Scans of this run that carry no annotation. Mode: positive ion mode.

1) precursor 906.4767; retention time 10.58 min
903.9415 2
889.7967 13
633.5647 2
632.5598 2
609.5598 13
608.5582 22
607.5469 69
606.5427 100
605.5381 89
604.5314 55
603.5247 27
602.5189 9
601.5132 4
577.5102 3

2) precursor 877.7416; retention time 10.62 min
875.0170 4
860.7748 13
606.5485 10
605.5509 6
604.5350 88
603.5313 61
580.5341 19
579.5323 16
578.5193 100
577.5157 80
576.5048 29
575.5016 17
266.2565 3
265.2531 6

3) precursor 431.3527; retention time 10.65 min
413.3408 4
403.3515 7
237.0835 100
206.1259 5
195.0367 83
167.0976 9
167.0711 13
166.0949 27
165.0914 31
164.1164 4
163.1130 4
151.0762 4
134.9797 5
116.9692 30

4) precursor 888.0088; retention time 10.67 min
870.7935 42
869.7796 18
631.5641 15
605.5466 100
604.5301 12
603.5301 65
602.5190 36
601.5150 20
600.5050 7
590.5555 96
589.5524 48
588.5400 87
587.5369 35
577.5148 15

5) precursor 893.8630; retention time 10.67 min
620.5590 25
619.5560 21
606.5428 42
605.5409 48
604.5355 22
594.5430 81
593.5397 100
592.5338 59
591.5262 28
590.5194 8
580.5266 10
579.5212 16
578.5183 19
577.5134 10

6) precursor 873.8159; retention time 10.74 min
856.7413 49
855.7169 22
605.5421 6
602.5189 39
601.5157 18
600.5045 72
599.4998 25
578.5206 17
577.5156 11
576.5040 100
575.5006 53
574.4879 35
573.4851 22
263.2383 4

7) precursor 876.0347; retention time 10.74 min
873.0066 2
858.7573 17
840.7509 2
604.5345 16
603.5319 15
602.5201 87
601.5167 37
578.5201 69
577.5165 49
576.5048 100
575.5010 53
574.4875 2
265.2513 2
263.2372 2

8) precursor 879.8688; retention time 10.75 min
877.0240 4
862.7902 6
634.5837 3
608.5640 5
607.5656 3
606.5506 100
605.5469 67
580.5339 86
579.5306 64
578.5195 93
577.5161 71
552.5051 4
550.4892 3
265.2527 4

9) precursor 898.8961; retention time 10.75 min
898.8859 31
883.7667 12
881.7552 37
863.7419 4
627.5310 5
625.5170 7
616.4933 4
614.6193 9
603.5332 18
601.5160 100
599.5010 83
577.5161 13
575.4991 4
264.2681 6

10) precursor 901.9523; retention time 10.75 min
898.9496 2
884.7729 19
866.7592 2
628.5382 2
606.5513 2
605.5453 2
604.5356 53
603.5323 33
602.5208 100
601.5173 51
600.5057 6
599.5033 3
339.2901 2
265.2528 2

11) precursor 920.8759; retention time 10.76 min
869.7195 23
745.5943 58
633.5698 38
632.5673 38
621.5703 100
620.5666 97
619.5616 32
613.4782 25
605.5396 46
604.5352 33
593.5392 36
592.5355 41
575.4999 41
59.0647 24

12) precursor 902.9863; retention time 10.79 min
899.9459 2
885.7856 12
867.7764 2
629.5480 4
605.5461 28
604.5400 6
603.5317 100
602.5216 7
601.5171 30
577.5173 2
575.5013 3
339.2894 3
265.2533 4
263.2370 1

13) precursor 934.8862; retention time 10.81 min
917.8323 19
637.5934 20
636.5914 26
635.5814 93
634.5765 100
633.5701 73
632.5624 38
631.5569 16
607.5468 24
606.5417 36
605.5378 72
604.5333 57
603.5270 24
59.0649 9

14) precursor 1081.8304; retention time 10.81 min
1081.8260 96
923.8027 2
635.5764 2
634.5752 2
605.5384 1
195.0363 100
116.9692 6

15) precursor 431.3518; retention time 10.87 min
413.3678 9
403.3506 12
237.0840 100
206.1265 10
205.1221 8
195.0364 78
192.1100 9
167.0974 24
167.0719 10
166.0950 62
165.0918 59
164.1157 13
163.1120 12
116.9691 25

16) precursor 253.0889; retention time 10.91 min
253.0884 10
195.0369 100
152.9898 4
134.9793 7
116.9695 93
114.9533 4
88.9386 3
59.0652 47

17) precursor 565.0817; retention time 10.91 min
565.0803 7
371.0540 100
353.0437 3
329.0073 15
310.9967 6
295.0047 1
268.9496 4
195.0363 28
116.9686 3

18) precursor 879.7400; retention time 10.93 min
877.0157 3
862.7853 4
608.5643 2
606.5503 100
605.5450 57
604.5345 9
603.5301 2
597.4826 2
580.5328 89
579.5281 68
578.5199 98
577.5161 49
552.5017 2
265.2535 2

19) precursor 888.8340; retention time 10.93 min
871.8059 20
617.5825 3
615.5473 5
606.5498 3
605.5463 3
603.5309 19
601.5158 29
591.5674 66
589.5502 100
587.5380 2
580.5359 2
578.5209 2
577.5170 3
575.5022 3

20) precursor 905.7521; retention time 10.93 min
902.9500 3
888.8049 7
632.5664 9
631.5624 4
608.5648 6
607.5627 5
606.5508 100
605.5469 71
604.5363 75
603.5326 42
578.5204 7
577.5165 5
576.5057 1
265.2519 3

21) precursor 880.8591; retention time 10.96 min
878.0256 1
635.5948 5
607.5621 68
606.5498 17
605.5438 6
598.4872 1
581.5375 16
580.5344 17
579.5317 100
578.5201 18
577.5168 5
551.5018 8
523.4706 3

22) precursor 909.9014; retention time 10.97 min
906.9462 5
636.5929 14
635.5875 12
634.5842 5
627.5282 3
610.5742 36
609.5714 45
608.5609 97
607.5559 100
606.5522 53
605.5481 13
580.5328 15
579.5272 15
578.5198 6

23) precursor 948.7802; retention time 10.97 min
948.7827 100
909.7811 18
897.7495 24
773.6252 26
649.6062 8
631.4930 8
615.4966 42
608.5583 11
607.5543 11
606.5520 7
603.5332 34
493.3868 6
491.3728 9
59.0648 20

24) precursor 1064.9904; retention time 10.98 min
1064.9857 100
1004.7657 1
826.7629 1
810.7658 1
808.7542 13
802.7686 1
786.7645 4
784.7510 9
782.7377 9
778.7557 1
760.7511 15
540.5302 1
522.5237 3
504.5127 1

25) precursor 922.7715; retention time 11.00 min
635.5872 48
634.5831 29
623.5861 69
622.5840 63
621.5728 100
620.5676 77
615.4966 26
607.5560 45
606.5519 43
595.5555 23
594.5513 26
593.5428 40
592.5369 28
577.5180 49

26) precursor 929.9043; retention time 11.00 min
912.8051 40
894.7970 5
632.5676 51
631.5615 24
630.5526 100
629.5482 54
628.5366 17
627.5347 9
606.5521 9
605.5479 5
604.5359 35
603.5327 19
602.5217 51
601.5165 28

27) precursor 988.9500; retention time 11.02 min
971.8793 9
963.8322 100
760.7518 20
732.7219 33
691.6432 8
690.6382 8
689.6308 15
688.6267 15
687.6205 9
681.5845 8
623.4944 7
605.5480 7
604.5297 9
603.5280 9

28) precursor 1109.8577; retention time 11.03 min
1109.8595 100
1106.4408 5
1106.4100 4
1093.0077 10
1091.8030 4
909.8235 4
853.7139 17
852.7140 8
829.7127 6
827.7760 6
549.4889 5
523.4763 4
195.0364 74
116.9684 4

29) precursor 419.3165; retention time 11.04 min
419.3146 100
401.3658 2
401.3361 1
314.9908 2
293.1744 9
275.1640 31
167.0339 4
153.0537 3
149.0237 77
127.1497 17
121.0281 3
85.1038 17
71.0887 28
57.0741 10

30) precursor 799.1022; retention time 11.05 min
799.1038 16
781.1089 1
781.0770 1
605.0729 32
587.0604 5
411.0471 100
409.7572 2
393.0375 3
217.0179 67

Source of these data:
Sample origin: Homo sapiens
This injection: material: white subcutaneous adipose tissue; method: QTOF positive mode
Data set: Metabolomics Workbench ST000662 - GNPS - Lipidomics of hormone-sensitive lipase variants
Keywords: Metabolomics Workbench, ST000662, MS analysis
MassIVE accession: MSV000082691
